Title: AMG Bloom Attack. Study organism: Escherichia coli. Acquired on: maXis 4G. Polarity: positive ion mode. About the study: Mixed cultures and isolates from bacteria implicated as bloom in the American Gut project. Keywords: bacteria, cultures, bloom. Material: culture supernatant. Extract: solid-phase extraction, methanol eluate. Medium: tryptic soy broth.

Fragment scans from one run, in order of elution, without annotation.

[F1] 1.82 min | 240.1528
84.0429  8
86.0962  100
110.0708  59
111.0724  8
116.0680  7
145.0817  7
166.0618  19
183.1467  5
190.1374  4
197.1300  11
206.0953  4
217.1516  12
223.1557  7
225.1207  6
229.1534  9
234.1223  17
235.1190  16

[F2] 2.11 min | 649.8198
101.0704  9
110.0713  12
166.0607  8
193.1079  10
217.1185  46
221.1045  24
235.1196  22
266.1249  10
285.1019  24
314.1718  100
315.1745  18
349.1622  13
363.1768  12
413.1612  16
493.2365  18
493.7433  12
541.7627  14
649.8182  68

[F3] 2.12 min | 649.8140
110.0699  9
166.0604  7
217.1169  41
221.1015  20
235.1170  15
266.1222  10
285.0982  17
314.1688  100
315.1721  18
349.1581  12
363.1736  10
388.1657  9
413.1567  17
493.2324  21
493.7338  10
541.7584  15
542.2606  8
649.8132  83

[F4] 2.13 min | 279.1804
84.0421  8
84.0784  33
86.0943  23
116.0677  100
117.0714  5
129.0989  65
185.1604  5
208.1524  6
212.1349  6
230.1453  28
256.1607  8

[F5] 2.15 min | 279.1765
84.0407  5
84.0772  24
86.0931  19
116.0660  100
117.0690  6
129.0973  46
208.1517  6
212.1313  4
230.1419  31
256.1570  10
270.1703  4

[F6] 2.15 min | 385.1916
84.0410  31
84.0769  21
101.0666  17
102.0514  18
110.0666  56
147.1064  16
155.0868  22
167.0751  46
185.0842  17
195.0692  32
196.0530  35
217.1187  26
244.1572  100
245.1590  19
259.0661  21
266.1154  22
315.1418  27
363.1648  42

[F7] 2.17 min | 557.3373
84.0757  23
86.0917  12
116.0642  15
129.0952  78
185.1198  6
185.1546  7
210.1494  6
215.1295  10
229.1414  7
230.1381  39
256.1526  17
311.1898  11
329.2005  38
369.2318  21
414.2847  12
442.2798  100
443.2831  22
557.3366  99

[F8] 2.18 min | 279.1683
84.0388  6
84.0749  22
86.0903  21
116.0625  100
117.0665  5
120.0720  5
129.0932  48
208.1436  4
212.1263  6
230.1348  28
256.1488  11

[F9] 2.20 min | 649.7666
110.0619  11
193.0925  10
215.1216  8
217.1011  40
221.0850  20
235.0999  16
266.1039  7
285.0784  17
314.1463  100
315.1477  19
349.1337  10
363.1475  9
388.1369  8
413.1265  15
493.1988  19
493.7006  10
541.7200  14
649.7664  73

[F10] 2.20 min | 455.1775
84.0365  7
86.0895  7
110.0621  5
181.0831  25
215.1218  100
216.1246  11
229.0820  10

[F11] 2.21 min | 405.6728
84.0731  7
86.0885  6
91.0453  7
119.0375  8
120.0694  7
129.0898  14
130.0376  5
136.0625  100
137.0650  8
147.0296  11
147.0619  11
181.0804  13
227.0812  5
244.1064  43
245.1078  6
292.1007  6
391.1602  7
405.6734  5

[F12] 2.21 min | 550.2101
86.0881  14
110.0607  53
137.0573  22
147.0623  6
165.0499  16
173.1114  9
193.0425  11
201.1042  8
227.0927  22
234.0868  17
314.1771  4
347.1601  7
443.1628  8
532.2014  100
533.2039  28
550.2101  43

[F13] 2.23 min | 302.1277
84.0354  64
86.0858  8
98.0504  10
101.0603  8
110.0601  8
115.0751  11
120.0680  10
130.0354  66
136.0603  79
147.0601  27
169.1150  35
197.1074  100
215.1037  17
227.0784  33
233.1028  32
244.1029  74
245.1057  10
261.0956  34

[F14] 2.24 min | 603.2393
130.0335  6
136.0586  11
147.0583  18
169.1126  10
197.1040  10
227.0754  5
233.0999  8
244.0992  71
245.1020  8
261.0913  3
360.1487  5
407.1429  12
504.1834  6
603.2396  100

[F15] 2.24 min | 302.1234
84.0337  62
84.0704  12
86.0859  62
110.0570  11
127.1067  15
130.0337  79
136.0592  93
141.0840  13
147.0571  26
169.1132  44
183.0899  26
187.0853  24
197.1042  100
215.1025  24
227.0746  41
233.1001  34
244.0995  76
261.0913  30

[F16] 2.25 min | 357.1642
84.0327  54
84.0691  33
86.0845  100
102.0406  29
115.0706  19
129.0843  86
130.0316  30
148.0398  85
183.1235  11
198.0974  14
213.1185  24
226.0877  93
227.0916  11
227.1130  17
228.1396  18
261.1086  22
339.1563  38
342.2030  18

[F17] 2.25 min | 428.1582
84.0326  18
86.0843  24
101.0569  23
104.0384  16
110.0557  53
155.0715  17
166.0384  17
183.1248  19
217.0885  51
235.0860  13
266.0877  15
269.0701  46
296.1200  20
314.1288  21
363.1270  12
380.1190  100
381.1199  14
397.1102  24

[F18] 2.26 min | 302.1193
84.0323  24
84.0684  27
86.0842  100
116.0551  19
127.1050  26
130.0312  36
136.0567  35
141.0821  13
147.0568  14
169.1100  14
183.0874  34
187.0811  21
197.1015  48
215.1000  12
227.0720  20
233.0978  12
244.0954  39
261.0857  13

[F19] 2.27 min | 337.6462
84.0304  5
84.0677  52
86.0819  8
110.0558  6
116.0524  100
120.0635  12
129.0822  34
136.0553  37
155.0930  6
181.1064  9
183.1217  5
200.1097  5
233.0929  9
244.1287  8
261.0845  8
281.1539  7
299.1623  31
300.1680  5

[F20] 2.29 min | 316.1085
84.0288  6
86.0802  6
104.0335  17
112.0666  13
120.0592  5
129.0785  10
130.0262  6
183.0910  11
188.0605  19
200.1150  15
201.0873  14
202.0550  6
213.0487  10
227.0708  8
229.1138  33
255.0619  7
272.0866  100
273.0902  11

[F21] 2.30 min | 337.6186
84.0289  8
130.0259  17
136.0511  12
143.0921  68
144.0946  5
147.0495  21
171.0821  15
227.0618  12
233.0868  19
244.0852  100
245.0880  9
261.0771  14
268.1162  5

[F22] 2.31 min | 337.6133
84.0282  6
130.0244  16
136.0491  12
143.0900  71
144.0935  5
147.0474  19
171.0793  14
227.0589  9
233.0827  21
244.0816  100
245.0846  9
261.0727  14
268.1124  6

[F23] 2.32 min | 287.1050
112.0638  13
113.0472  6
116.0477  100
117.0499  4
120.0573  17
127.0614  13
142.0697  36
155.0520  9
156.0629  7
157.0772  5
169.0754  12
186.0993  19
197.0651  7
214.0879  67
215.0912  5

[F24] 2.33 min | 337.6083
84.0264  9
130.0226  17
136.0466  10
143.0879  79
144.0912  5
147.0453  18
171.0759  17
227.0553  10
233.0802  20
244.0785  100
245.0801  10
261.0686  15
268.1097  5

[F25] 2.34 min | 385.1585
86.0768  7
127.0579  13
155.0466  14
215.0912  100
216.0938  12
268.1061  6
272.0998  44
273.1026  5
385.1590  12

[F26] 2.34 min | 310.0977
84.0617  16
104.0293  80
120.0536  16
129.0729  10
130.0571  10
147.0798  16
217.0850  16
226.1047  9
244.1112  100
245.0763  12
245.0928  11
286.1019  9

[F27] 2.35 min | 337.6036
84.0241  7
84.0624  10
86.0773  6
115.0606  5
116.0429  7
129.0731  6
130.0210  23
136.0452  17
143.0863  79
147.0421  18
171.0730  20
227.0514  11
229.1040  8
233.0768  19
244.0750  100
245.0753  10
261.0658  14
268.1047  7

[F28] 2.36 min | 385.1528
86.0759  7
127.0561  12
155.0447  12
215.0880  100
216.0905  8
268.1016  5
272.0959  34
385.1526  11

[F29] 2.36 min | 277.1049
84.0240  42
84.0606  12
86.0752  73
98.0365  9
101.0459  6
115.0587  8
129.0721  6
130.0187  64
147.0403  19
169.0942  26
183.1068  41
190.0939  8
197.0820  18
211.0939  100
212.0991  13
215.0890  7
227.0491  33
244.0718  67

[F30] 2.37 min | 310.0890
84.0592  18
104.0262  90
116.0402  8
120.0497  20
129.0692  11
130.0533  8
147.0755  18
217.0788  13
226.0979  11
244.1040  100
245.0697  14
245.1007  9
286.0941  9

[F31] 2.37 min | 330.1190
86.0747  17
100.0871  5
104.0262  7
118.0558  7
128.0744  100
129.0724  8
157.0943  6
167.0749  7
173.0846  6
175.0457  6
175.0635  9
185.0825  13
195.0624  18
213.0692  36
217.0632  30
244.1031  7
284.1254  5
330.1188  22

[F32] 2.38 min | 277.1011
84.0224  36
84.0594  14
86.0746  76
98.0360  9
115.0566  11
116.0429  14
129.0730  9
130.0163  49
136.0405  20
147.0402  16
169.0917  22
183.1024  31
190.0882  8
197.0812  15
211.0904  100
212.0927  10
227.0454  40
244.0682  65

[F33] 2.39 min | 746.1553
129.0673  4
130.0515  3
147.0734  6
167.0368  10
178.0021  2
195.0247  7
217.0760  22
218.0783  3
226.0950  4
244.1005  26
245.1035  3
259.0058  9
292.0517  3
411.0932  3
682.1738  8
683.1755  3
743.2035  2
746.1552  100

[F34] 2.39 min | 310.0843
84.0219  5
84.0574  16
104.0254  80
116.0402  8
120.0489  22
129.0676  10
130.0148  5
130.0515  11
147.0737  16
155.0754  5
199.0623  6
217.0765  18
226.0958  7
244.1009  100
245.0830  13
251.0573  4
279.0452  6
286.0878  10

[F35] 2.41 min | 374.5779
84.0194  8
84.0559  8
102.0245  8
104.0215  10
120.0447  6
129.0641  7
130.0474  7
147.0694  14
167.0322  65
168.0347  6
185.0375  35
215.0204  10
217.0692  19
226.0880  9
233.0266  41
243.0080  5
244.0934  100
245.0756  14

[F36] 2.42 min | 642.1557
115.0521  11
198.0650  10
226.0519  26
229.0500  4
355.0560  11
357.0715  6
396.1065  4
455.0804  4
472.1012  100
473.1039  22
525.1116  11
642.1554  17

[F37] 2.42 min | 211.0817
86.0706  10
87.0726  1
98.0301  5
114.0575  3
126.0421  1
127.0490  1
137.0287  1
138.0870  5
139.0873  1
153.0209  1
154.0276  12
155.1094  3
166.0731  1
183.0953  11
184.0997  1
194.0592  1
195.0341  4
211.0821  100

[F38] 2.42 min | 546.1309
86.0702  8
116.0363  19
136.0354  43
143.0755  11
171.0626  7
183.0948  17
211.0819  15
215.0763  12
233.0597  44
261.0462  80
262.0486  10
263.0606  7
268.0863  17
279.0508  11
286.0922  85
287.0949  12
376.0755  100
377.0780  22

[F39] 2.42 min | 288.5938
86.0708  25
110.0383  100
111.0412  5
116.0359  72
117.0393  4
138.0253  5
178.0813  24
223.0895  39
251.0761  45
252.0796  4

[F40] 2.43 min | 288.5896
86.0696  28
110.0367  100
111.0396  5
116.0344  80
178.0784  22
223.0861  39
224.0884  4
251.0726  48
252.0744  6

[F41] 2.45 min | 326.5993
84.0169  8
86.0682  38
130.0073  15
147.0283  25
169.0787  25
185.1049  46
186.1076  5
191.0848  4
197.0648  16
213.0908  18
227.0291  15
244.0500  100
245.0528  10
310.1118  14

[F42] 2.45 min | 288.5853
86.0683  23
110.0352  100
111.0382  6
116.0327  73
178.0763  26
223.0832  39
224.0854  4
251.0690  45
252.0712  6

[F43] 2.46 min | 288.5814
86.0670  26
110.0336  100
111.0354  5
116.0309  77
178.0733  24
223.0800  41
251.0654  48
252.0682  6

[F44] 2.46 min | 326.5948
84.0160  9
86.0672  39
130.0052  13
147.0264  25
169.0758  23
185.1020  42
186.1046  4
191.0821  5
197.0624  16
211.0726  4
213.0882  19
227.0261  15
244.0466  100
245.0497  9
310.1083  14

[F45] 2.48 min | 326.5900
84.0144  7
86.0658  44
115.0451  5
116.0292  6
128.0613  16
130.0040  15
147.0241  28
169.0732  23
185.0991  45
197.0592  16
211.0697  5
213.0478  4
213.0845  19
217.0424  5
227.0224  18
244.0434  100
245.0450  12
310.1039  13

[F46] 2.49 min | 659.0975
120.0363  5
171.0501  5
217.0540  21
245.0240  100
246.0267  11
268.0677  10
387.0971  8
415.0819  16
416.0843  4
489.0551  55
490.0576  14
560.0659  4
659.0974  23

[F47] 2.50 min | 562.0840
104.0144  13
130.0379  9
175.0428  6
185.0241  9
203.0285  6
229.0705  100
230.0728  13
316.0165  9
360.0641  15

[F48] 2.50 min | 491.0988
136.0235  24
229.0674  100
230.0702  12
235.0546  11
263.0389  5

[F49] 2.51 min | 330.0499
84.0115  7
86.0632  26
116.0255  14
120.0351  17
128.0576  100
130.0009  11
143.0629  17
148.0017  9
171.0485  15
185.0564  13
185.0932  12
194.0485  8
195.0386  14
213.0409  25
217.0474  36
227.0157  10
245.0206  49
268.0635  20

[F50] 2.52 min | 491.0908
120.0325  5
136.0215  25
229.0641  100
230.0664  10
235.0506  10
263.0341  6
344.0443  8

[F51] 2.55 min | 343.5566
86.0593  6
112.0390  16
120.0295  10
127.0316  12
142.0367  38
155.0153  9
156.0280  20
157.0416  7
169.0366  19
183.0718  6
186.0561  13
197.0196  10
214.0390  38
217.0428  6
229.0572  100
230.0593  10
243.0299  5
311.0512  11

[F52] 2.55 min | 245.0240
98.0186  3
120.0294  35
121.0326  2
126.0244  2
137.0118  2
148.0118  2
152.9987  5
154.0082  37
155.0107  3
172.0388  6
217.0412  12
218.0428  2
245.0238  100

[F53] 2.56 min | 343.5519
86.0584  11
112.0371  16
116.0195  12
120.0274  12
127.0296  8
142.0349  31
155.0117  14
156.0250  18
157.0369  9
169.0331  24
186.0539  29
197.0163  16
214.0363  38
217.0390  9
229.0545  100
230.0549  9
243.0281  8
311.0475  10

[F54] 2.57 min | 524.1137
86.0580  12
116.0195  28
169.0589  77
170.0609  6
185.0833  24
197.0418  99
198.0438  11
213.0667  20
215.0442  8
310.0761  44
311.0793  7
312.0544  100
313.0583  16
326.0630  6
381.1183  10
409.1012  26
425.0899  7
524.1094  7

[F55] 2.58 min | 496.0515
86.0570  5
182.9942  9
183.0662  26
215.0400  4
265.9929  35
266.9954  4
328.0738  8
351.0436  100
352.0446  17
379.0254  23
380.0273  5

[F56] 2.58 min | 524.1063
86.0574  16
116.0178  37
120.0253  20
136.0137  21
169.0569  60
185.0804  19
197.0389  100
213.0633  18
217.0357  10
233.0222  11
261.0049  20
263.0194  27
310.0714  39
312.0502  82
313.0521  12
360.0283  11
408.0070  16
409.0959  23

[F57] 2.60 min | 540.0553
86.0560  18
141.0365  7
155.0450  10
183.0280  9
183.0633  13
195.0214  5
200.0455  65
201.0453  7
211.0452  11
215.0381  100
216.0403  12
228.0268  18
308.0511  9
316.0396  8
409.0498  6
418.0465  4
537.0507  6

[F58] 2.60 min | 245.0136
98.0138  12
120.0243  55
121.0257  4
152.9937  4
154.0014  37
155.0024  2
172.0323  6
217.0309  6
245.0136  100

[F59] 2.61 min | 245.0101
98.0121  11
120.0220  45
121.0252  2
152.9930  3
153.9986  30
172.0285  5
217.0292  9
245.0100  100

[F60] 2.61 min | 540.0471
86.0549  23
125.9937  6
141.0347  7
155.0435  13
167.0369  5
183.0250  9
183.0614  14
195.0186  6
200.0426  58
201.0435  8
211.0408  12
215.0354  100
216.0374  12
228.0245  15
308.0496  9
316.0327  7
409.0465  7
537.0428  6

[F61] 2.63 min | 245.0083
98.0115  13
120.0213  61
130.9846  3
152.9899  7
153.9979  36
172.0282  4
217.0281  10
245.0091  100

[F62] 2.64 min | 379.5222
84.0029  20
102.0044  46
118.0279  100
120.0216  35
141.0326  10
143.0475  50
169.0139  12
171.0292  43
183.0237  12
199.0098  23
217.0272  82
218.0302  12
226.9917  50
229.0065  27
245.0090  71
268.0341  48
326.0130  11
344.0142  66

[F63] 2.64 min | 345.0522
86.0539  31
110.0173  100
111.0182  6
116.0134  37
137.9977  7
165.9795  10
178.0466  34
183.0597  6
217.0446  9
223.0466  55
224.0489  5
229.0429  72
230.0473  6
234.0118  9
251.0274  85
252.0302  11

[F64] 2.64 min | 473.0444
120.0219  5
217.0273  17
229.0427  100
230.0453  12
245.0085  11
376.0386  6
473.0451  8

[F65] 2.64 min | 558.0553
263.0105  21
360.0156  100
361.0175  21

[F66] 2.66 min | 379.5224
84.0040  25
102.0049  42
118.0286  100
120.0225  34
141.0325  14
143.0476  53
169.0139  14
171.0291  42
183.0229  17
199.0097  24
217.0273  91
226.9926  52
229.0049  32
245.0078  78
246.0105  13
268.0348  46
326.0134  17
344.0145  76

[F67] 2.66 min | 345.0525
86.0545  26
110.0169  100
116.0138  50
137.9985  8
165.9789  7
178.0474  30
183.0575  8
211.0436  5
217.0455  10
223.0460  54
224.0494  6
229.0431  58
230.0429  8
234.0086  6
251.0280  90
252.0283  11
261.0099  5
330.0302  5

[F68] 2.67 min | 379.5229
84.0026  26
102.0050  51
118.0287  100
120.0213  30
143.0478  64
169.0133  20
171.0293  75
183.0242  19
199.0101  24
217.0283  85
226.9923  65
229.0073  34
229.0460  17
245.0089  77
268.0334  61
316.0106  15
326.0112  22
344.0137  80

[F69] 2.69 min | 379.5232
84.0035  15
102.0038  35
110.0141  16
116.0144  15
118.0272  48
120.0231  50
143.0474  59
169.0146  15
171.0303  35
199.0103  25
217.0294  100
226.9919  69
228.9989  22
245.0089  57
253.0263  20
268.0345  41
342.0102  19
344.0169  51

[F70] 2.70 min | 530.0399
120.0220  6
127.0244  24
155.0065  25
229.0437  100
230.0461  13
302.0036  10
376.0404  8
530.0403  14

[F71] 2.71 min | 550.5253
132.9964  4
136.0095  27
155.0058  17
183.0603  10
212.9842  8
217.0280  12
230.0020  100
231.0048  11
235.0302  16
245.0095  8
263.0114  9
337.0614  12
365.0407  16

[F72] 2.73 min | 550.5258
120.0222  5
127.0245  7
132.9957  5
136.0095  32
155.0064  21
183.0614  10
212.9844  11
217.0277  15
230.0022  100
231.0044  10
235.0301  17
245.0105  10
252.0123  5
263.0121  8
337.0594  13
365.0414  19
366.0418  4

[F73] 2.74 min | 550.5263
86.0545  6
116.0139  5
120.0220  6
127.0246  7
136.0100  34
155.0061  20
183.0612  14
212.9847  10
217.0281  17
230.0025  100
231.0024  13
235.0305  16
245.0081  11
252.0136  5
263.0120  11
337.0603  10
365.0412  16
366.0416  5

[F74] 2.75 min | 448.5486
84.0035  20
86.0545  25
101.0211  20
116.0142  100
120.0224  41
125.9925  6
167.0372  6
171.0666  54
172.0709  5
195.0188  12
199.0488  18
214.0363  6
217.0303  23
218.0308  5
226.9931  18
245.0086  15
342.0156  20
427.0630  9
